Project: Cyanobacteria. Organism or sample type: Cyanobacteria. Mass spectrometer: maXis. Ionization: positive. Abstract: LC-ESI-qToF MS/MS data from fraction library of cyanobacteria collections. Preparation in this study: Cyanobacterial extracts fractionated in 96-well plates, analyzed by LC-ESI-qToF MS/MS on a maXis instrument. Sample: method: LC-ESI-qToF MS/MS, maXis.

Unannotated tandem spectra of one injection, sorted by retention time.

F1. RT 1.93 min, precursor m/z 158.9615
strong (>30%): 146.0080 137.0014 106.9994 97.9945
medium (5-30%): 117.0041 116.9778 116.0157 116.0018 98.9893 97.9639

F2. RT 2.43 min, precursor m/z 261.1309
strong (>30%): 261.1319
medium (5-30%): 221.9498 219.0982 181.1306 180.9470 178.9466 162.9713 136.9543 128.0797 123.1147

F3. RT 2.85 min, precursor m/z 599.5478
strong (>30%): 599.5478
medium (5-30%): 568.3239 520.9630 460.4116 449.0117 329.1783 237.1536 207.7952 102.0655 94.0671

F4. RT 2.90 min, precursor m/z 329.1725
strong (>30%): 329.1755
medium (5-30%): 327.1489 293.2065 269.1136 253.1458 243.0656 226.8981 224.1543 136.0195 130.0558

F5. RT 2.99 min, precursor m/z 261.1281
strong (>30%): 183.1350
medium (5-30%): 259.2802 224.0349 219.0935 213.0191 184.1382 163.0533 130.9447 123.0770 102.9965

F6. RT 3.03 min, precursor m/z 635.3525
strong (>30%): 616.2969 330.1777 329.1734
medium (5-30%): 617.3030 598.1992 424.2276 327.1589 280.1622 224.0486 157.0758

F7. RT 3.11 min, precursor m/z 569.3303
strong (>30%): 313.1530
medium (5-30%): 314.1543 312.2779 279.1665 243.1740
weak (<5%): 477.2164 434.4299 311.2495 311.1358 213.1627

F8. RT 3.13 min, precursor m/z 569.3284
strong (>30%): 313.1522 279.1667
medium (5-30%): 314.1575 280.1701
weak (<5%): 485.5088 483.1349 253.0837 239.0761 223.0739 166.0276

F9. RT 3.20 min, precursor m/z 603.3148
strong (>30%): 313.1502
medium (5-30%): 538.5522 472.1560 427.0279 341.1219 321.0540 314.1556 307.0245 224.0885 154.9503

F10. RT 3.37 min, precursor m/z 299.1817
strong (>30%): 299.1827
medium (5-30%): 257.9785 240.9859 236.9874 223.9434 218.9688 197.9702 180.9886 179.9699 162.9710

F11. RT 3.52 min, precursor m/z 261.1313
strong (>30%): 261.1324
medium (5-30%): 259.1129 259.0775 236.9940 216.2276 185.1137 179.9674 162.9736 138.0510 131.9967

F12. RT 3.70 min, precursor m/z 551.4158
strong (>30%): 551.4187 368.2907 311.2336
medium (5-30%): 369.2951 312.2354 281.1760 280.1945 241.1901 213.1965 100.1129

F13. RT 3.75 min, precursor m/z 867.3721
strong (>30%): 453.1682
medium (5-30%): 455.1658 454.1704
weak (<5%): 783.8771 748.5981 456.1732 437.1922 269.0709 244.2459 226.9560

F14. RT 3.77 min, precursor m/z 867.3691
strong (>30%): 453.1673
medium (5-30%): 455.1689 454.1718 437.1934
weak (<5%): 456.1754 453.2369

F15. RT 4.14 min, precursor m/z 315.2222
strong (>30%): 315.2249 313.2106
medium (5-30%): 313.2600 313.1790 279.2353 275.7789 229.0680 154.9528 140.9967 112.9773

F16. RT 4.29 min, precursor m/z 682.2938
strong (>30%): 682.2930
medium (5-30%): 625.2276 596.9494 581.0726 491.8358 490.2201 435.0653 347.1519 191.1495 182.0424

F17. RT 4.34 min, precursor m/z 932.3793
strong (>30%): 932.3822
medium (5-30%): 904.3943 514.2180 513.2205 494.2168 392.1776 302.1347 285.1095 278.0968 166.0311

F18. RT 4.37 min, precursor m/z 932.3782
strong (>30%): 932.3764
medium (5-30%): 904.3851 515.2288 514.2239 513.2186 393.1816 392.1744 302.1348 285.1060 278.0978

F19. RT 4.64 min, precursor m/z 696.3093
strong (>30%): 696.3093 652.2858
medium (5-30%): 641.5168 581.2472 510.2301 509.2263 362.1774 361.1725 307.1193 220.0997

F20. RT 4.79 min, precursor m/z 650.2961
strong (>30%): 650.2977
medium (5-30%): 494.8509 486.5931 427.8433 371.1559 307.1121 294.0387 226.0506 133.9040 105.0734

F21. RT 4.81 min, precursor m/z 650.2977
strong (>30%): 650.2948
medium (5-30%): 625.6899 544.2182 539.5550 415.8860 409.2038 406.1738 382.0665 294.1681 201.0765

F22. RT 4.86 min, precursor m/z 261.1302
strong (>30%): 261.1310
medium (5-30%): 259.1350 259.0789 216.1749 197.9727 180.9669 178.9526 170.1015 162.9744 134.0696

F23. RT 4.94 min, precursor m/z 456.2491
strong (>30%): 438.2436 422.2097 396.2278 379.2208 378.2188 342.2422 237.1051 201.1280 146.0365
medium (5-30%): 456.2443

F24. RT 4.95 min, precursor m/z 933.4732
strong (>30%): 480.2313 479.2335 478.2324 442.2583
medium (5-30%): 481.2357 477.2221 476.2151 443.2592 418.2198 382.2333

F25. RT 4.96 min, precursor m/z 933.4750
strong (>30%): 478.2326
medium (5-30%): 481.2327 480.2307 479.2358 477.2243 476.2181 443.2599 442.2582
weak (<5%): 482.2391 418.2161

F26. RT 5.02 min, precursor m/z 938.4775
strong (>30%): 480.2314 479.2363 478.2336 442.2567
medium (5-30%): 481.2361 444.2643 443.2581 420.2079 383.2380 382.2350

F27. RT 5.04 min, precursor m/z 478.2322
strong (>30%): 478.2320 476.2188
medium (5-30%): 442.2578
weak (<5%): 443.2553 419.2197 418.2166 382.2346 177.1306

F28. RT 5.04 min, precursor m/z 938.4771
strong (>30%): 480.2296 479.2355 478.2337 442.2578
medium (5-30%): 481.2331 444.2624 443.2599 418.2143 383.2353 382.2342

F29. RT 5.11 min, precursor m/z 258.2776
strong (>30%): 258.2801
medium (5-30%): 256.3062 256.2630 216.9453 193.1384 185.9596 179.9690 178.9437 165.1824 139.1148

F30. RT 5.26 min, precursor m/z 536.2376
strong (>30%): 536.2378
weak (<5%): 520.0043 508.1633 472.3205 422.8493 376.8945 290.0691 288.9313 242.0116 194.9850

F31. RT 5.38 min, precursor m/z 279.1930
strong (>30%): 279.1930
medium (5-30%): 259.1676 238.9317 210.1113 197.9339 165.1698 149.0253 128.0752 121.0980 121.0652

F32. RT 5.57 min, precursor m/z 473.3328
strong (>30%): 473.3332 360.2534
medium (5-30%): 471.3165 471.1581 397.8659 359.2263 325.0501 201.9667 200.0732 168.1038

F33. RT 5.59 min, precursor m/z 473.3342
strong (>30%): 473.3337
medium (5-30%): 471.3208 471.2722 406.2015 374.0250 368.3614 361.2510 360.2585 344.1241 220.9089

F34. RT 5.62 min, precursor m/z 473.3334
strong (>30%): 473.3349
medium (5-30%): 471.3182 361.2575 360.2476 277.1684 268.9662
weak (<5%): 429.4121 323.1111 252.0742 60.9775

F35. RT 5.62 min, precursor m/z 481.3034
strong (>30%): 481.3050
medium (5-30%): 479.2104 478.2180 477.2463 428.4888 345.2168 288.9410 245.9407 226.9576 174.0305

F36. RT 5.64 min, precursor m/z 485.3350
strong (>30%): 485.3360
medium (5-30%): 373.2536 372.2519
weak (<5%): 483.3107 482.3052 406.1748 374.2532 372.7481 355.1093 350.8916

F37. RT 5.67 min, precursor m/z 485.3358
strong (>30%): 485.3368
medium (5-30%): 373.2546 372.2507
weak (<5%): 483.3053 483.1955 482.3039 374.2559

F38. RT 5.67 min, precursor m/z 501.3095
strong (>30%): 501.3068
medium (5-30%): 458.9463 421.2602 417.0632 393.1232 379.0918 366.2327 285.1038 223.1121 219.8716

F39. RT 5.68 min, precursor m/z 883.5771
strong (>30%): 485.3345
medium (5-30%): 487.3435 486.3363 372.2517
weak (<5%): 482.3143 481.3031 421.2343 373.2502

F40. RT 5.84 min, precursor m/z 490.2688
strong (>30%): 490.2706
medium (5-30%): 487.3367 472.0005 442.1957 424.1840 398.0443 383.1493 288.9152
weak (<5%): 407.1813 365.1380

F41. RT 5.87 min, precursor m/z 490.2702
strong (>30%): 490.2710
medium (5-30%): 365.1468 288.9205
weak (<5%): 487.3391 442.1960 424.1975 406.2117 381.8643 273.1213 160.0809

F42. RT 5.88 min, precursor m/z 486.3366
strong (>30%): 486.3329 484.3087 483.3135 483.2357 461.1583 443.1614 413.8105 406.1725 381.2535 372.2492

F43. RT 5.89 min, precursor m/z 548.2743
strong (>30%): 548.2733
medium (5-30%): 490.2541 489.2522 488.2532 452.2828
weak (<5%): 538.9904 491.2527 433.2935 365.8977 233.1124

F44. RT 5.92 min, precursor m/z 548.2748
strong (>30%): 548.2740
medium (5-30%): 489.2503 488.2538
weak (<5%): 491.2516 490.2465 452.2748 416.8110 325.8139 233.0424 211.0521

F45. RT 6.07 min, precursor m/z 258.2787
strong (>30%): 258.2796 256.2999
medium (5-30%): 256.2646 97.0808
weak (<5%): 228.9771 198.9204 195.0710 177.9488 147.1189 134.9456

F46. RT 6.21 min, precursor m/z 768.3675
strong (>30%): 768.3665 766.5358 749.5303 706.5572 699.3753 554.7834 457.8266 383.2191 247.2006 164.1099

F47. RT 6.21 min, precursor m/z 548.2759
strong (>30%): 548.2769
medium (5-30%): 490.2531 489.2556 488.2536
weak (<5%): 491.2522 453.2819 452.2763 193.0389 175.0751

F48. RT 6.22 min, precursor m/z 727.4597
strong (>30%): 727.4608
medium (5-30%): 723.8390 649.4646 639.2392 573.9933 503.1508 479.1271 375.2156 265.1481 235.0922

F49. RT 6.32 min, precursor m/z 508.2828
strong (>30%): 506.2712 501.8475 457.1788 371.1557 335.0905 259.1101 243.1255 193.0407 159.0826 151.0042

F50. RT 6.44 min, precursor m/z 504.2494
strong (>30%): 504.2474 502.2758 485.3556 381.1837 359.2025
medium (5-30%): 313.1470 289.2627 261.2185 232.0927 158.9646

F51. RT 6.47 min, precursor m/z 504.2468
strong (>30%): 504.2501 501.3003 477.0515 440.0986 406.7598 359.2108 332.8977 288.9246 267.1841 95.0852

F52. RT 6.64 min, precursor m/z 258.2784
strong (>30%): 258.2796
medium (5-30%): 256.2961 256.2627 184.1216 136.0777
weak (<5%): 239.2458 184.9625 160.0837 141.1365 132.9041

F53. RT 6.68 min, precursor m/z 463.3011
strong (>30%): 463.3031 323.2355 168.1022
medium (5-30%): 324.2339 314.8618 305.2191 185.1293 178.0262 153.1005 136.0762

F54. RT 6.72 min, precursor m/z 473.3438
strong (>30%): 473.3469
medium (5-30%): 471.4629 471.3310 470.4017 421.2076 410.1846 340.9049 286.1839 220.9326 198.9738

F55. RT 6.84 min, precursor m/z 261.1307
strong (>30%): 261.1311
medium (5-30%): 259.2794 259.2155 258.2839 233.1859 217.1507 215.1201 204.9418 187.0524 128.9505

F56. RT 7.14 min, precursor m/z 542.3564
strong (>30%): 542.3571
medium (5-30%): 504.3172 359.2336 311.9232 304.1789 263.1268 262.9138 261.1515 165.0905 100.1125

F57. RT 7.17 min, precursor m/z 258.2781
strong (>30%): 258.2807
medium (5-30%): 242.2811 232.9305 214.9148 200.0309 197.0247 181.1572 179.9623 139.1125 139.0374

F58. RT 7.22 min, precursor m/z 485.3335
strong (>30%): 485.3349
medium (5-30%): 449.7957 427.9618 421.9143 397.8294 365.1406 347.2355 323.0647 282.8991 124.0704

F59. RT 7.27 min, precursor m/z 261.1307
strong (>30%): 261.1326
medium (5-30%): 259.2819 259.0875 179.9620
weak (<5%): 244.1841 214.9159 135.0557 111.9727 110.1083 100.0727

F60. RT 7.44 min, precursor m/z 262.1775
strong (>30%): 262.1796
medium (5-30%): 260.2829 260.1102 239.0946 238.9253 221.1370 219.1349 219.0972 164.8322 163.0509
